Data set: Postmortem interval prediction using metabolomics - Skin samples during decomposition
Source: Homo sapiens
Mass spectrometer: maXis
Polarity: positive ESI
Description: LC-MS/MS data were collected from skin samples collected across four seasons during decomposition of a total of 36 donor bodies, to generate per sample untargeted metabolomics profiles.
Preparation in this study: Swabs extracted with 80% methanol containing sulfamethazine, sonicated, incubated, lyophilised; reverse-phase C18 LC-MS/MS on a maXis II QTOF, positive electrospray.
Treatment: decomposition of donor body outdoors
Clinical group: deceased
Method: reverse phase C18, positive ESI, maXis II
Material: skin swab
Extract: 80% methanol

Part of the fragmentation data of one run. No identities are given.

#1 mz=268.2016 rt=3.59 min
99.0703:2 121.0332:1 121.0667:1 137.0943:1 139.1095:1 165.0947:1 166.1165:1 187.0980:2 193.1244:1 197.0175:1 198.1682:1 219.1848:1 224.1702:3 241.2077:1 245.0372:2 249.1116:1 251.1517:2 268.2002:100

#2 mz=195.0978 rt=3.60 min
107.0897:11 129.9894:3 161.0891:8 167.0974:10 177.0857:7 177.1424:10 182.1387:5 195.0959:100

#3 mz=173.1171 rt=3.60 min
95.0839:100 96.0774:17 99.0452:8 109.1013:55 110.1095:13 113.0750:29 113.0948:68 119.0865:8 137.0940:84 150.0112:15 154.0864:17 155.1099:11 156.1107:14 159.0424:17 168.9948:13 173.1138:62

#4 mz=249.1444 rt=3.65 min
93.0612:80 109.0239:92 124.0902:83 129.0376:66 131.0901:67 136.0927:77 139.1107:70 143.0582:57 171.0979:65 190.0734:77 199.0492:48 231.0591:66 231.1420:49 231.1936:100 233.1203:48 233.2056:70 243.0616:53 247.1390:75

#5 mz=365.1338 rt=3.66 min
105.0329:3 120.0794:2 137.1016:2 173.0689:2 177.0900:3 187.0870:2 207.1034:2 215.0807:11 216.0897:2 235.1405:2 268.0402:2 293.2259:2 311.2122:2 347.1805:2 363.1785:5 363.2186:3 363.2683:2 365.1346:100

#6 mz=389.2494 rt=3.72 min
132.0391:6 167.0391:7 181.0499:5 188.0765:4 196.0814:6 217.0873:4 242.1457:7 278.2225:5 320.0934:6 343.2028:7 354.2001:5 369.1812:5 370.2654:8 371.2590:7 373.1913:6 387.1437:5 387.2118:10 389.2455:100

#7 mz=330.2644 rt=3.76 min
95.0873:17 125.0914:13 144.1425:48 149.0584:100 158.0976:14 163.1163:14 172.1461:15 173.1186:16 184.1339:37 188.1431:12 189.1102:15 216.1640:18 266.1891:13 293.1978:16 313.1981:14 328.1324:26 328.2240:15 328.2509:31

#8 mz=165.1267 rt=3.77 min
91.0541:25 95.0803:21 103.0722:16 105.0324:49 105.0547:18 105.0701:36 107.0887:36 121.0977:31 148.0399:12 162.0006:34 163.0145:19 163.0383:54 165.1252:100

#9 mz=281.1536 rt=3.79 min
97.0670:53 115.0687:64 127.0723:36 131.0864:47 134.0190:43 149.1345:49 166.1524:54 167.1454:63 168.0526:37 193.1342:45 205.0877:42 207.0825:36 211.0698:100 219.1590:43 263.1141:38 265.2437:69 277.1969:42 279.1704:59

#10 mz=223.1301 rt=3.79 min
95.0335:10 96.0358:8 96.0739:10 97.1041:8 117.0754:8 141.0898:7 143.0847:12 164.1860:8 165.0934:9 169.0773:8 181.0865:7 187.1294:21 194.1116:12 196.1952:13 204.1548:7 204.1825:7 207.1728:7 223.1270:100

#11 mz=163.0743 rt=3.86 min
105.0143:10 105.0351:34 105.0704:7 106.0367:12 107.0683:9 121.1036:9 163.0728:100

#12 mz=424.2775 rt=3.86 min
114.0642:100 180.9805:11 187.1003:12 198.1489:18 211.1302:18 233.0725:12 254.1573:12 257.1268:65 258.1050:12 291.2009:12 293.1407:13 293.2107:25 311.2220:31 387.1966:14 406.2674:12 406.2888:12 422.2007:23 422.2599:50

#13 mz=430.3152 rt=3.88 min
89.0591:5 100.0762:24 101.0468:3 116.0616:3 116.0753:7 118.0856:100 119.0880:7 233.0779:4 277.2117:10 295.2285:6 394.2967:5 410.2584:3 412.2980:25 413.3051:5 428.1902:7 428.2637:10 428.2952:10 430.3130:81

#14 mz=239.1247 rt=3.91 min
91.0309:4 105.0322:12 117.0896:7 152.1097:5 163.0451:8 163.0697:39 164.0754:1 164.9940:5 182.0913:16 195.1251:5 195.1482:5 207.0260:3 220.1230:7 221.1065:7 223.0973:3 229.1079:4 239.1245:100

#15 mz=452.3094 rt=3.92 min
110.0630:4 137.0468:4 156.0809:6 167.0892:4 185.0926:4 195.1047:4 241.0870:4 261.1142:4 406.3041:8 407.3123:5 408.3291:4 432.1930:4 433.2405:4 450.1613:4 450.1859:4 450.2618:8 450.3065:9 452.3087:100

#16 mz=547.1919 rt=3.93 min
233.0779:10 234.0787:3 261.1077:5 307.1418:3 307.1699:2 337.1009:100 338.1031:18 339.1130:2 530.3143:4 544.2906:4 544.3334:2 545.2657:3 545.3229:2

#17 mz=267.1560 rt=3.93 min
141.0871:7 167.0789:8 177.1245:20 185.1322:8 191.0718:8 203.1379:10 205.0782:9 209.0273:10 222.1828:8 230.1243:10 236.1790:13 237.1545:9 238.1486:12 249.1009:11 249.1546:10 251.1316:9 261.0925:9 267.1543:100

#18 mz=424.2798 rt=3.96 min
114.0665:100 139.0754:11 163.0716:11 177.1222:11 229.1395:18 247.1339:10 257.1283:54 259.1989:10 261.1071:18 269.1751:38 293.1634:14 293.2124:17 311.2198:22 406.2621:11 422.1478:65 422.2091:14 422.2719:22 424.2794:99

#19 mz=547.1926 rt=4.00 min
233.0764:19 261.1117:22 307.1480:27 308.1563:9 309.0837:7 309.1661:12 335.1338:9 337.1014:100 337.1966:7 338.1018:23 339.0938:8 450.2724:8 544.2653:8 544.3150:10 545.2242:8 545.2603:9 545.3137:11 545.3458:7

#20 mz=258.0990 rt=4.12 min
105.0316:6 106.0369:6 117.0874:13 118.0926:7 157.0510:5 160.9923:9 163.0713:13 164.0773:28 170.1169:14 178.9857:8 191.0531:5 197.0127:21 212.1985:9 215.0221:22 239.1294:9 240.1288:21 240.1930:100 241.1937:16

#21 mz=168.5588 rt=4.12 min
105.0344:100 149.0140:11

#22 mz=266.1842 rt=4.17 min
106.0376:8 107.0880:6 109.0678:6 114.0651:12 132.0658:7 132.1015:8 133.0995:7 164.0996:6 201.1678:6 218.1494:14 219.1587:15 221.1301:7 222.1523:6 224.1745:9 227.0421:6 236.1838:9 249.1908:9 266.1838:100

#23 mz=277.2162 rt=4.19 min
91.0536:18 92.0562:14 117.0685:8 121.0555:8 129.0579:9 145.0945:9 160.9717:22 162.9698:8 165.0969:8 170.1026:10 178.0739:13 184.1809:8 191.0916:21 233.0960:10 233.1244:14 239.1797:8 275.0881:18 277.2129:100

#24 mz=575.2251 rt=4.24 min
197.1184:2 261.0633:4 261.1084:44 262.1098:11 291.2038:2 323.1419:3 337.0280:4 337.1003:100 338.0563:5 338.1060:28 339.1113:4 351.2177:2 365.1344:35 366.1385:8 367.1461:2 572.3430:4 573.3011:4 573.3389:4

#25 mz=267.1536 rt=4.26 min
93.0731:6 107.0888:5 109.0920:5 151.0366:7 161.1018:6 163.0400:6 175.1057:6 187.1291:5 213.1298:4 222.0761:4 226.1459:4 231.1091:4 245.0472:5 249.1486:11 249.1896:9 251.1887:8 265.1315:6 267.1537:100

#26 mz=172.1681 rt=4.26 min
109.0961:8 149.1210:6 150.0065:5 150.0157:7 154.1463:10 155.1086:7 172.1667:100

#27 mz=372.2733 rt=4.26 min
77.0583:11 135.1144:10 153.0582:11 184.1230:11 184.1362:11 186.1491:100 187.1259:11 213.1398:14 227.1150:13 251.1839:13 296.2253:11 297.2193:15 317.0602:11 352.2293:12 354.3005:11 370.2359:27 370.2835:27 372.2690:39

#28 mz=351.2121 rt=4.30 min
116.0793:3 121.0592:4 133.1024:3 137.1046:4 143.0916:3 184.1262:4 193.1275:3 194.1743:3 207.1336:3 229.1558:3 251.2184:4 263.1365:3 287.1891:3 333.2098:6 334.2177:4 349.1361:9 349.1954:40 351.2119:100

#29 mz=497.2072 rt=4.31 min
169.0747:4 182.0600:4 230.1680:3 233.0820:3 259.0475:3 259.0919:20 260.0915:4 261.1089:100 262.1165:5 317.1410:3 377.1481:4 479.2787:4 480.2887:3 494.2455:3 494.3085:4 495.2286:3 495.2904:4 495.3260:9

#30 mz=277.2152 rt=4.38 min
93.0694:94 109.0789:66 111.0697:81 121.1004:40 133.0908:40 135.1118:41 137.1225:47 149.1344:100 163.0734:45 181.0252:62 191.1212:47 192.1266:55 209.1502:43 225.1168:78 237.1781:50 243.1630:44 249.0339:47 260.2194:48

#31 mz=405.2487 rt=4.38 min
102.0576:4 114.0649:13 137.0126:8 137.0454:24 171.1092:4 233.0605:4 239.1252:5 251.1935:4 252.1941:4 274.2120:7 292.2284:10 295.2206:6 387.2371:34 388.2423:19 389.1880:4 403.2038:6 403.2713:4 405.2471:100

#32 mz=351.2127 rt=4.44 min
135.1205:1 139.1123:2 151.0838:2 157.1154:1 163.1133:1 173.1193:1 175.1490:1 191.1055:1 213.1271:1 218.1171:1 251.1385:1 253.1262:1 315.1867:2 333.2419:1 334.1882:1 349.1972:15 349.2478:2 351.2110:100

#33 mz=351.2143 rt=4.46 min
141.1157:3 193.0982:3 195.0891:3 225.1112:5 254.1442:3 254.1749:3 261.2081:3 263.1821:5 293.1922:3 293.2267:3 306.2056:4 307.2068:3 316.1999:3 333.1956:3 335.2120:3 349.1872:18 349.2842:6 351.2124:100

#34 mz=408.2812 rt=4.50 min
95.0846:12 105.0654:4 114.0661:100 169.0362:4 179.1271:4 206.1398:4 221.1438:4 239.0941:4 271.1301:5 277.2169:6 279.2182:5 284.1928:7 285.1927:4 295.2123:12 362.2369:4 406.2185:5 406.2657:7 406.2995:10

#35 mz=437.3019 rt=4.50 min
99.0514:20 109.0998:23 123.0514:34 141.0686:24 158.1154:36 231.1154:29 246.1299:24 281.1692:24 305.0782:24 307.1986:24 399.2465:28 419.2734:39 422.3108:23 435.1501:22 435.1787:23 435.2452:100 435.2898:88 435.3358:47

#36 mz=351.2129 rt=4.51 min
98.0491:2 105.0730:2 135.0781:3 135.1189:3 137.0446:2 179.1408:3 204.0985:2 275.2038:3 299.1901:2 331.1841:2 333.1539:5 333.2312:2 334.7265:2 335.2162:4 349.1295:3 349.1972:35 349.2782:3 351.2124:100

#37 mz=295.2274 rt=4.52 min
105.0370:15 107.0832:18 111.0857:15 123.0834:17 147.0521:15 163.0652:22 166.0981:19 174.1032:19 211.0725:53 215.1695:20 259.2100:22 264.2023:24 277.2131:100 279.1071:17 279.2229:18 283.1080:16 293.1762:44 293.2089:33

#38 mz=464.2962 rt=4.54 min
168.0341:13 168.0610:15 169.0713:63 170.0785:100 171.0856:12 277.2173:16 279.2321:8 295.2289:13 335.1715:11 336.1689:7 446.2549:12 446.2795:16 447.2962:9 462.2057:9 462.2485:10 462.2920:19 462.3361:21 464.2972:47

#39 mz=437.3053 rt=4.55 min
141.0660:23 165.0569:36 170.0868:23 184.0273:24 256.1311:27 277.2214:39 280.1502:41 291.1954:25 307.1801:22 327.0460:24 417.2596:22 418.2341:28 419.2455:28 435.1410:31 435.1776:21 435.2190:62 435.2799:100 435.3346:25

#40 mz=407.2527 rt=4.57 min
114.0364:22 114.0659:93 121.0432:24 121.0634:18 189.1154:22 199.1415:15 249.1461:26 251.2073:18 253.1093:20 257.1226:100 258.1273:23 295.2218:41 371.2252:16 373.2077:17 374.2000:14 389.2083:15 389.2432:35 405.2511:58

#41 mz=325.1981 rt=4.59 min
99.0827:19 99.1021:18 117.0691:17 129.0907:18 163.0560:20 211.1278:25 233.1552:23 238.0776:16 251.1647:17 271.1613:34 289.1717:38 305.2192:21 306.2109:28 307.1920:63 309.2080:26 323.1880:28 323.2483:29 325.1968:100

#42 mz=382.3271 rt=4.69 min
136.1128:15 173.0732:11 176.0685:12 195.1091:17 201.1043:12 233.0704:12 266.1363:14 277.2248:17 293.2028:16 308.2269:12 323.1525:18 335.1996:14 346.2426:12 380.1138:13 380.1826:12 380.2466:25 380.3126:85 382.3311:100

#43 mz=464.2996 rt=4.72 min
161.1181:6 168.0639:24 169.0723:70 170.0802:100 171.0895:8 173.1023:7 179.0546:7 182.0800:7 195.1451:7 277.2111:18 297.2408:10 364.2144:26 365.2047:7 432.2690:26 433.2335:7 447.2775:6 462.2260:12 462.2923:10

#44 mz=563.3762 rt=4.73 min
93.0719:3 227.1254:5 233.0768:5 261.1038:6 290.1365:3 305.1235:3 337.1071:4 351.2207:3 352.2049:5 353.0699:4 353.0989:4 365.1317:3 373.1868:4 448.2971:3 561.2192:5 561.2898:6 561.3385:7 563.3760:100

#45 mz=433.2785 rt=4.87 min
111.0812:2 121.0429:2 127.0975:3 137.0036:3 137.0458:36 139.0478:10 140.0810:2 141.0884:2 251.2395:2 269.1300:2 278.1581:5 413.2626:2 415.2633:12 416.2692:5 417.2512:2 431.2177:2 431.2663:3 433.2776:100

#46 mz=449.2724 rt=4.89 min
125.0981:28 148.1113:13 153.0401:100 167.1014:14 168.0344:24 170.0790:22 173.1212:20 185.1317:13 198.1513:15 228.0956:12 242.1485:12 261.2230:16 273.1797:13 279.2341:40 291.1138:18 351.2867:13 431.2596:41 447.2476:50

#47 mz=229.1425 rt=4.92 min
109.1026:11 115.0758:5 123.0257:6 149.0460:4 150.0594:4 165.1713:6 173.1041:12 176.1175:6 176.1318:5 192.1095:8 210.1444:9 211.1035:5 229.1432:100

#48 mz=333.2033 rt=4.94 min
105.0332:5 119.0915:3 149.0570:39 150.0635:4 155.0647:3 155.1019:4 175.1158:3 183.1386:3 199.0940:3 279.2265:6 295.2171:6 313.2237:4 315.2154:4 317.2069:6 323.7413:4 331.1977:8 331.2337:6 333.1985:100

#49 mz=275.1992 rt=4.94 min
91.0522:90 93.0715:64 107.0848:81 111.0947:68 119.0719:56 122.0910:84 141.0978:69 147.1180:77 153.0907:67 163.1554:73 165.1232:71 167.0889:94 191.1480:65 197.1852:58 201.0788:64 239.1800:100 256.2490:61 257.1639:62

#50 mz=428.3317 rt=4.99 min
87.0980:13 90.0413:11 132.1018:41 148.0562:19 155.1133:9 168.1688:9 208.1821:9 226.1823:17 242.1591:9 272.1866:86 273.1646:9 277.2223:16 279.2436:12 295.2168:11 426.1917:13 426.3000:14 426.3479:20 428.3316:100

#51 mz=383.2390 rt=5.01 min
110.1043:36 149.0621:24 151.1156:36 158.1137:100 200.1069:24 210.0778:27 219.1158:25 225.0923:44 270.2233:32 295.1508:49 306.1786:26 320.2824:24 347.2148:24 365.2238:71 367.2247:24 381.1641:29 381.1919:82 381.2261:35

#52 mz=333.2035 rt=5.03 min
109.0937:8 125.0590:9 149.0585:100 160.9908:9 173.1400:9 176.1115:8 183.1289:8 189.1098:12 196.1463:12 205.1276:8 217.1180:9 247.0674:8 253.2199:13 259.2173:11 281.0891:8 289.2053:8 295.2370:13 331.1910:9

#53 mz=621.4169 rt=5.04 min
290.1924:5 292.2381:4 293.1640:4 307.0869:9 307.1814:6 308.1037:5 308.2294:4 309.2145:5 335.2252:5 336.2215:4 337.1017:7 338.1105:5 351.1800:3 351.2547:4 365.1360:4 619.3455:6 619.3854:7 621.4190:100

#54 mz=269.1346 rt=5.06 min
95.0859:10 97.0393:9 107.0890:12 111.1210:17 112.0883:16 135.1229:11 139.0590:12 154.1221:9 199.1066:9 206.0788:9 207.1956:9 222.1544:9 222.1993:10 235.1935:10 243.0390:9 250.1786:9 253.1102:18 269.1334:100

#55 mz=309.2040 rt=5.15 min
95.0399:22 109.0593:19 165.0982:17 175.1105:34 176.1195:20 189.1150:15 193.1290:18 207.1317:15 211.1269:15 248.1965:14 251.2101:16 272.1989:17 275.1940:49 291.1966:82 292.2032:21 293.2126:57 307.1854:45 309.2003:100

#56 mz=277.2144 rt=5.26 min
91.0568:7 93.0684:5 95.0856:7 109.1019:8 115.1117:7 119.0814:6 123.0791:8 131.0803:7 135.1201:9 149.1335:9 151.1427:6 163.1098:7 165.1287:7 175.1471:7 185.1242:6 235.1700:7 261.2304:6 277.2127:100

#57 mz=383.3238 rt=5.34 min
84.0816:6 130.0849:5 147.1161:10 164.1063:8 167.1122:7 177.1271:6 192.1384:7 227.1193:5 255.1194:6 265.2538:7 281.1330:13 290.2226:9 293.2064:11 307.2620:12 320.2848:6 367.2523:8 381.1259:27 383.3227:100

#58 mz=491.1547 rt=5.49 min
105.0349:46 125.1002:11 149.0559:29 150.0643:12 160.9866:18 179.0060:16 267.0501:13 334.0961:100 335.1026:18 337.0959:11 371.0544:13 371.0833:13 389.0986:19 475.0940:36 476.1102:16 488.2654:14 489.2783:10 489.2975:10

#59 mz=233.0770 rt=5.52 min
95.0889:2 97.0668:1 105.0669:1 109.0953:1 109.9126:1 119.0900:1 137.1299:1 161.1333:2 177.1625:1 191.1515:2 214.1474:1 214.9579:2 217.1365:1 217.1934:2 217.2117:2 233.0771:100

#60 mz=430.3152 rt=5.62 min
102.0532:3 130.0194:2 130.0504:24 131.0546:3 148.0610:27 194.0138:2 261.1008:3 265.2487:3 394.2993:2 395.2876:2 411.2574:2 412.3047:100 413.3074:25 414.3121:3 428.2651:4 428.3457:4
